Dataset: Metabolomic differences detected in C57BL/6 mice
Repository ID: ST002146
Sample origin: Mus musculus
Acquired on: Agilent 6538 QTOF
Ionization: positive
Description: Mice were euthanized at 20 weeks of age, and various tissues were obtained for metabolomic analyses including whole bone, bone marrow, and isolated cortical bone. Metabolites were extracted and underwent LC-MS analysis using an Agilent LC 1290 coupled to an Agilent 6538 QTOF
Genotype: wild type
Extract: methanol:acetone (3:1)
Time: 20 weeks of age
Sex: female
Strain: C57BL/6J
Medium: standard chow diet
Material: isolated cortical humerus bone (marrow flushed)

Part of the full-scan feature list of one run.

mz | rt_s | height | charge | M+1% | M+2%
453.201 | 177 | 3.7e5 | 1 | 20 | 10
112.046 | 179 | 1.8e4 | 1 | 8 | -
521.323 | 179 | 1.3e4 | - | - | -
166.128 | 179 | 1.2e4 | - | - | -
152.115 | 180 | 1.8e4 | - | - | -
518.342 | 180 | 1.4e4 | - | - | -
124.086 | 182 | 9.8e5 | 1 | 8 | -
138.101 | 182 | 1.2e5 | 1 | 10 | -
266.068 | 182 | 1.6e4 | - | - | -
559.312 | 182 | 1.3e4 | 2 | 54 | -
134.093 | 183 | 1.4e4 | - | - | -
544.313 | 184 | 3.0e4 | 2 | 61 | -
552.302 | 184 | 3.0e4 | 2 | 59 | -
385.171 | 184 | 1.6e4 | 1 | 22 | -
522.809 | 184 | 1.2e4 | - | - | -
541.841 | 184 | 1.0e4 | - | - | -
371.159 | 186 | 6.5e4 | 1 | 19 | -
387.133 | 186 | 2.2e4 | 1 | 18 | 13
162.123 | 186 | 1.4e4 | - | - | -
456.131 | 186 | 9.8e3 | - | - | -
476.299 | 187 | 4.4e4 | 1 | 26 | -
357.143 | 187 | 3.6e4 | 1 | 18 | -
439.141 | 187 | 1.6e4 | 1 | 22 | -
373.118 | 187 | 1.0e4 | - | - | -
520.315 | 188 | 9.4e4 | 2 | 51 | -
528.302 | 188 | 7.5e4 | 2 | 51 | -
517.835 | 188 | 2.5e4 | 1 | 20 | -
244.072 | 188 | 1.8e4 | - | - | -
536.286 | 188 | 1.8e4 | 2 | 60 | -
343.126 | 188 | 1.6e4 | 1 | 18 | -
525.827 | 188 | 9.5e3 | 2 | 62 | -
481.253 | 190 | 4.9e5 | 1 | 23 | 4
497.230 | 190 | 3.4e5 | 1 | 22 | 11
504.328 | 190 | 2.3e4 | 1 | 33 | 9
549.241 | 190 | 1.2e4 | - | - | -
106.108 | 191 | 1.0e4 | - | - | -
539.852 | 192 | 1.7e4 | 1 | 24 | -
543.332 | 194 | 1.3e4 | - | - | -
573.340 | 194 | 9.2e3 | - | - | -
522.300 | 195 | 2.6e4 | 2 | 61 | -
581.321 | 196 | 1.1e4 | 2 | 78 | -
574.315 | 198 | 1.9e4 | - | - | -
540.353 | 201 | 1.0e4 | - | - | -
550.318 | 202 | 8.3e4 | 2 | 57 | -
542.829 | 202 | 4.4e4 | 1 | 12 | -
558.301 | 202 | 3.8e4 | 2 | 56 | -
520.323 | 202 | 2.1e4 | 1 | 31 | -
547.840 | 202 | 1.1e4 | 1 | 40 | -
541.259 | 203 | 2.9e5 | - | - | -
526.282 | 203 | 7.7e4 | 1 | 23 | -
543.259 | 203 | 3.5e4 | - | - | -
108.077 | 203 | 3.2e4 | 1 | 13 | -
548.353 | 203 | 2.0e4 | - | - | -
593.272 | 203 | 1.5e4 | 1 | 30 | -
525.285 | 205 | 3.1e5 | - | - | -
544.313 | 207 | 2.8e4 | 2 | 59 | -
552.302 | 207 | 2.4e4 | 2 | 55 | -
158.959 | 209 | 1.4e4 | - | - | -
603.335 | 209 | 9.8e3 | 2 | 78 | -
152.055 | 211 | 1.3e4 | - | - | -
588.343 | 211 | 9.6e3 | - | - | -
573.840 | 211 | 9.3e3 | - | - | -
226.948 | 213 | 4.8e4 | 1 | 4 | -
596.325 | 213 | 9.8e3 | - | - | -
122.923 | 214 | 1.1e4 | - | - | -
106.948 | 214 | 9.2e3 | - | - | -
572.325 | 216 | 7.8e4 | 2 | 62 | -
564.341 | 216 | 6.7e4 | 2 | 57 | -
580.315 | 216 | 4.2e4 | 2 | 61 | -
242.922 | 216 | 2.7e4 | - | - | -
561.865 | 216 | 1.2e4 | 1 | 20 | -
585.285 | 218 | 2.2e5 | 1 | 27 | 14
574.315 | 218 | 2.8e4 | 2 | 59 | -
566.325 | 218 | 2.6e4 | 2 | 68 | -
637.295 | 218 | 1.3e4 | 1 | 32 | -
582.302 | 218 | 1.3e4 | 2 | 70 | -
569.309 | 220 | 2.5e5 | 1 | 26 | 6
592.383 | 220 | 2.0e4 | - | - | -
122.095 | 221 | 3.7e5 | - | - | -
150.123 | 221 | 2.6e4 | - | - | -
148.110 | 221 | 1.5e4 | 1 | 13 | -
137.110 | 221 | 1.3e4 | - | - | -
365.100 | 221 | 1.2e4 | 1 | 14 | -
121.086 | 221 | 1.1e4 | - | - | -
586.860 | 222 | 3.1e4 | - | - | -
216.918 | 222 | 2.4e4 | - | - | -
588.343 | 222 | 1.7e4 | 2 | 68 | -
596.334 | 222 | 1.2e4 | - | - | -
594.340 | 229 | 5.1e4 | 2 | 56 | -
602.328 | 229 | 2.3e4 | 2 | 50 | -
162.109 | 229 | 2.1e4 | 1 | 10 | -
106.112 | 229 | 1.3e4 | - | - | -
112.895 | 231 | 6.0e4 | - | - | -
114.891 | 231 | 3.1e4 | - | - | -
596.325 | 231 | 1.6e4 | 1 | 35 | -
282.043 | 232 | 2.1e4 | - | - | -
232.891 | 232 | 1.7e4 | - | - | -
613.337 | 233 | 1.2e5 | 1 | 28 | 8
266.068 | 233 | 2.1e4 | 1 | 14 | -
106.108 | 233 | 1.3e4 | - | - | -
